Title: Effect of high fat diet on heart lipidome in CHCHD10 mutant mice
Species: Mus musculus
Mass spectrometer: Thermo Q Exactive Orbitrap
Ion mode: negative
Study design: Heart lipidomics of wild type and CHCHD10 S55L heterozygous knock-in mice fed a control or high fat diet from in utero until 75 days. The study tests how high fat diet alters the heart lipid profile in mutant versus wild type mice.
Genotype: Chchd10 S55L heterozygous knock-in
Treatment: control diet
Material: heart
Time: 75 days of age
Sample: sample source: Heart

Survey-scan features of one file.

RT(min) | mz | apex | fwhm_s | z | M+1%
7.21 | 550.3178 | 1.6e5 | 9 | 1 | 31
7.21 | 523.2985 | 6.0e4 | 9 | - | -
7.25 | 437.2681 | 6.4e4 | 15 | 1 | 23
7.25 | 594.3787 | 4.7e4 | 9 | 1 | 41
7.29 | 626.3489 | 5.9e4 | 10 | 1 | 36
7.31 | 371.2919 | 4.5e4 | 9 | - | -
7.40 | 580.3262 | 8.7e4 | 7 | - | -
7.40 | 551.3101 | 5.7e4 | 6 | - | -
7.40 | 652.3844 | 4.8e4 | 12 | 1 | 37
7.42 | 576.3323 | 3.3e5 | 9 | 1 | 36
7.42 | 549.3135 | 2.2e5 | 8 | - | -
7.42 | 594.3415 | 1.8e5 | 9 | 1 | 29
7.42 | 783.2964 | 6.4e4 | 14 | - | -
7.42 | 669.3144 | 6.0e4 | 14 | - | -
7.42 | 696.3053 | 5.8e4 | 15 | - | -
7.42 | 711.2983 | 5.7e4 | 14 | - | -
7.43 | 653.3412 | 4.7e5 | 14 | 1 | 37
7.43 | 766.3074 | 2.5e5 | 12 | 1 | 33
7.43 | 513.3371 | 1.4e5 | 7 | - | -
7.43 | 1244.6865 | 1.2e5 | 10 | 1 | 62
7.43 | 628.3167 | 1.1e5 | 12 | - | -
7.43 | 773.3291 | 9.4e4 | 6 | - | -
7.43 | 365.2305 | 8.9e4 | 7 | - | -
7.43 | 738.2748 | 7.9e4 | 13 | 1 | 32
7.43 | 928.5572 | 7.3e4 | 13 | - | -
7.43 | 736.2764 | 7.2e4 | 14 | - | -
7.43 | 869.4199 | 7.0e4 | 9 | - | -
7.43 | 762.2962 | 6.9e4 | 9 | - | -
7.43 | 656.3775 | 6.4e4 | 12 | - | -
7.43 | 683.3468 | 6.3e4 | 6 | - | -
7.43 | 777.2774 | 5.8e4 | 13 | 1 | 47
7.43 | 1312.6731 | 5.7e4 | 10 | - | -
7.45 | 714.2919 | 1.9e5 | 10 | - | -
7.45 | 666.3991 | 1.7e5 | 9 | 1 | 20
7.45 | 1295.6872 | 1.3e5 | 7 | 1 | 48
7.45 | 756.3078 | 1.2e5 | 12 | - | -
7.45 | 1289.6687 | 1.2e5 | 7 | - | -
7.45 | 782.2794 | 9.2e4 | 10 | - | -
7.45 | 1211.6836 | 8.9e4 | 8 | 1 | 74
7.45 | 1234.6564 | 7.9e4 | 8 | - | -
7.45 | 669.4093 | 7.6e4 | 8 | - | -
7.45 | 1217.6717 | 7.2e4 | 9 | - | -
7.45 | 382.2210 | 6.9e4 | 8 | - | -
7.47 | 620.3339 | 6.1e5 | 10 | - | -
7.47 | 698.3198 | 4.6e5 | 10 | 1 | 36
7.47 | 1108.7154 | 3.6e5 | 9 | 1 | 58
7.47 | 716.2916 | 3.1e5 | 10 | 1 | 23
7.47 | 1227.6996 | 3.1e5 | 8 | 1 | 71
7.47 | 1176.7003 | 2.5e5 | 8 | 1 | 70
7.47 | 713.2845 | 2.5e5 | 10 | - | -
7.47 | 1175.6848 | 1.4e5 | 8 | - | -
7.47 | 1143.6934 | 1.3e5 | 8 | 1 | 93
7.47 | 1149.6839 | 1.2e5 | 8 | 1 | 73
7.47 | 1221.6823 | 1.1e5 | 9 | 1 | 90
7.47 | 612.3879 | 1.1e5 | 9 | - | -
7.47 | 568.0033 | 1.0e5 | 9 | - | -
7.47 | 781.2738 | 9.0e4 | 12 | - | -
7.47 | 1243.6714 | 8.9e4 | 10 | - | -
7.47 | 750.3295 | 6.3e4 | 10 | - | -
7.47 | 695.3109 | 6.3e4 | 8 | - | -
7.47 | 665.3557 | 6.0e4 | 9 | - | -
7.49 | 652.3233 | 4.8e5 | 10 | - | -
7.49 | 626.3201 | 3.8e5 | 12 | 1 | 43
7.49 | 1081.6961 | 1.8e5 | 9 | 1 | 86
7.49 | 834.2947 | 1.2e5 | 14 | 1 | 30
7.49 | 788.2981 | 1.1e5 | 12 | - | -
7.49 | 682.3424 | 1.1e5 | 12 | - | -
7.49 | 709.4412 | 9.3e4 | 9 | - | -
7.49 | 568.7191 | 9.1e4 | 9 | - | -
7.49 | 668.2870 | 8.8e4 | 10 | - | -
7.49 | 309.1708 | 8.1e4 | 13 | - | -
7.49 | 283.2638 | 8.0e4 | 10 | - | -
7.49 | 1003.6722 | 7.4e4 | 5 | - | -
7.49 | 784.2796 | 7.4e4 | 7 | - | -
7.49 | 949.5301 | 6.5e4 | 24 | - | -
7.49 | 850.2675 | 6.1e4 | 15 | - | -
7.49 | 1166.6707 | 6.0e4 | 9 | - | -
7.49 | 629.3199 | 6.0e4 | 6 | - | -
7.51 | 231.9315 | 2.4e5 | 15 | - | -
7.51 | 772.3239 | 2.3e5 | 14 | - | -
7.51 | 688.3205 | 2.2e5 | 13 | 1 | 48
7.51 | 720.3107 | 2.1e5 | 13 | - | -
7.51 | 721.3283 | 1.7e5 | 14 | 1 | 38
7.51 | 271.2277 | 1.4e5 | 10 | - | -
7.51 | 643.3112 | 9.9e4 | 8 | - | -
7.51 | 789.3136 | 8.4e4 | 15 | - | -
7.51 | 840.3113 | 7.5e4 | 15 | - | -
7.51 | 755.2960 | 7.3e4 | 12 | - | -
7.51 | 1193.6902 | 7.0e4 | 8 | - | -
7.51 | 497.3479 | 6.8e4 | 12 | - | -
7.51 | 709.2898 | 5.4e4 | 10 | - | -
7.51 | 763.2669 | 4.8e4 | 12 | - | -
7.51 | 727.3363 | 4.4e4 | 9 | - | -
7.53 | 694.3074 | 1.3e5 | 14 | - | -
7.53 | 566.3472 | 6.5e4 | 14 | - | -
7.53 | 856.2858 | 5.2e4 | 15 | - | -
7.53 | 367.2639 | 4.4e4 | 14 | - | -
7.55 | 594.3777 | 3.9e5 | 9 | 1 | 35
7.55 | 954.5734 | 7.5e4 | 14 | 1 | 72
7.55 | 849.2623 | 5.1e4 | 13 | - | -
7.57 | 564.3312 | 7.0e4 | 18 | - | -
7.57 | 705.3103 | 6.6e4 | 15 | 1 | 31
7.57 | 670.3305 | 5.2e4 | 15 | - | -
7.57 | 662.3651 | 4.5e4 | 9 | - | -
7.59 | 647.3502 | 3.7e5 | 11 | 1 | 38
7.61 | 557.1085 | 5.9e5 | 8 | 1 | 33
7.61 | 603.1141 | 1.6e5 | 8 | 1 | 32
7.61 | 593.0852 | 1.3e5 | 8 | 1 | 28
7.61 | 513.0639 | 1.3e5 | 8 | 1 | 29
7.63 | 620.1044 | 4.7e5 | 8 | 1 | 37
7.63 | 671.1014 | 6.0e4 | 7 | 1 | 47
7.65 | 450.2995 | 5.5e4 | 7 | - | -
7.69 | 692.4513 | 9.9e4 | 11 | 1 | 54
7.71 | 602.3487 | 1.2e5 | 10 | 1 | 32
7.71 | 323.2591 | 5.3e4 | 11 | 1 | 24
7.75 | 578.3465 | 9.9e4 | 13 | 1 | 25
7.75 | 984.1516 | 9.8e4 | 7 | 1 | 25
7.75 | 523.3642 | 5.7e4 | 14 | - | -
7.75 | 694.4310 | 5.1e4 | 10 | 1 | 36
7.75 | 649.2489 | 4.5e4 | 7 | - | -
7.77 | 564.2706 | 2.8e5 | 10 | - | -
7.77 | 578.2873 | 2.6e5 | 10 | 1 | 25
7.77 | 684.2725 | 2.2e5 | 11 | 1 | 26
7.77 | 633.2763 | 1.6e5 | 11 | 1 | 27
7.77 | 678.2552 | 1.4e5 | 11 | 1 | 36
7.77 | 1003.6740 | 1.2e5 | 8 | 1 | 61
7.77 | 1051.5967 | 1.1e5 | 7 | 1 | 54
7.77 | 606.2558 | 1.1e5 | 11 | 1 | 24
7.77 | 746.2425 | 8.4e4 | 11 | 1 | 37
7.77 | 674.2428 | 6.2e4 | 10 | 1 | 14
7.77 | 685.2454 | 5.1e4 | 11 | - | -
7.77 | 627.2585 | 4.8e4 | 10 | - | -
7.77 | 999.5825 | 4.8e4 | 6 | 1 | 79
7.77 | 469.3173 | 4.6e4 | 7 | - | -
7.77 | 768.2338 | 4.4e4 | 7 | - | -
7.79 | 961.6267 | 5.9e5 | 7 | 1 | 52
7.79 | 983.6088 | 4.4e5 | 7 | 1 | 50
7.79 | 610.2676 | 2.8e5 | 8 | 1 | 32
7.79 | 538.2683 | 2.4e5 | 11 | 1 | 34
7.79 | 600.2686 | 2.0e5 | 11 | 1 | 26
7.79 | 632.2587 | 1.4e5 | 10 | - | -
7.79 | 580.2346 | 9.2e4 | 10 | 1 | 37
7.79 | 1068.5851 | 9.0e4 | 7 | 1 | 49
7.79 | 701.2641 | 8.6e4 | 11 | 1 | 25
7.79 | 581.2613 | 8.4e4 | 10 | 1 | 19
7.79 | 625.2323 | 8.4e4 | 7 | 1 | 59
7.79 | 621.2375 | 8.1e4 | 10 | 1 | 53
7.79 | 700.2459 | 8.0e4 | 11 | - | -
7.79 | 668.2561 | 6.8e4 | 11 | 1 | 31
7.79 | 326.1880 | 5.8e4 | 122 | - | -
7.79 | 1081.5845 | 5.7e4 | 7 | - | -
7.79 | 623.2468 | 5.6e4 | 10 | 1 | 46
7.79 | 827.3725 | 5.1e4 | 7 | - | -
7.79 | 695.2456 | 5.0e4 | 7 | - | -
7.79 | 1119.5836 | 4.5e4 | 7 | 1 | 48
7.81 | 752.2597 | 7.4e4 | 11 | 1 | 29
7.81 | 283.2639 | 6.7e4 | 12 | 1 | 20
7.81 | 650.2666 | 6.7e4 | 11 | 1 | 34
7.81 | 650.2236 | 6.1e4 | 11 | 1 | 38
7.81 | 648.2227 | 4.9e4 | 11 | - | -
7.81 | 693.2193 | 4.7e4 | 10 | - | -
7.81 | 567.3903 | 4.5e4 | 11 | - | -
7.83 | 628.2396 | 7.0e4 | 11 | - | -
7.87 | 506.3252 | 1.7e5 | 10 | 1 | 35
7.87 | 555.3905 | 5.0e4 | 10 | 1 | 42
7.93 | 327.2333 | 3.5e5 | 9 | 1 | 24
7.95 | 582.3784 | 7.1e4 | 12 | - | -
8.05 | 691.3387 | 9.8e4 | 11 | 1 | 39
8.05 | 734.3457 | 5.5e4 | 11 | 1 | 37
8.05 | 708.3293 | 4.6e4 | 11 | 1 | 45
8.07 | 717.3545 | 1.3e5 | 11 | 1 | 38
8.10 | 606.3783 | 4.9e4 | 10 | 1 | 40
8.24 | 722.4632 | 9.8e4 | 14 | 1 | 44
8.24 | 313.2390 | 8.6e4 | 10 | 1 | 19
8.26 | 582.3787 | 2.8e5 | 10 | 1 | 31
8.26 | 500.2087 | 8.0e4 | 10 | 1 | 31
8.30 | 554.3836 | 6.4e4 | 11 | - | -
8.34 | 602.3493 | 9.9e4 | 10 | 1 | 34
8.34 | 575.3303 | 4.4e4 | 10 | - | -
8.36 | 946.3510 | 6.0e5 | 9 | 1 | 59
8.36 | 929.3610 | 1.9e5 | 9 | 1 | 66
8.36 | 919.3323 | 1.3e5 | 10 | 1 | 56
8.36 | 451.1643 | 6.3e4 | 9 | 1 | 26
8.36 | 675.3827 | 5.6e4 | 12 | 1 | 39
8.38 | 303.2333 | 2.8e5 | 11 | 1 | 22
8.40 | 834.5530 | 9.8e4 | 12 | 1 | 53
8.44 | 485.3494 | 9.5e4 | 9 | 1 | 28
8.44 | 477.3050 | 6.4e4 | 9 | 1 | 25
8.49 | 532.3028 | 1.5e5 | 10 | 1 | 30
8.49 | 337.3117 | 4.6e4 | 9 | 1 | 24
8.49 | 526.4120 | 4.4e4 | 10 | 1 | 34
8.51 | 549.2934 | 7.1e4 | 9 | 1 | 24
8.51 | 600.2906 | 6.1e4 | 10 | 1 | 27
8.59 | 511.3646 | 7.9e4 | 16 | 1 | 30
8.61 | 776.1277 | 8.0e4 | 9 | 1 | 48
8.61 | 485.0696 | 5.3e4 | 14 | 1 | 28
8.61 | 713.1318 | 4.5e4 | 10 | 1 | 50
8.63 | 494.3261 | 1.0e5 | 10 | 1 | 30
8.71 | 834.5528 | 1.0e5 | 19 | 1 | 51
8.71 | 466.3311 | 6.7e4 | 10 | 1 | 27
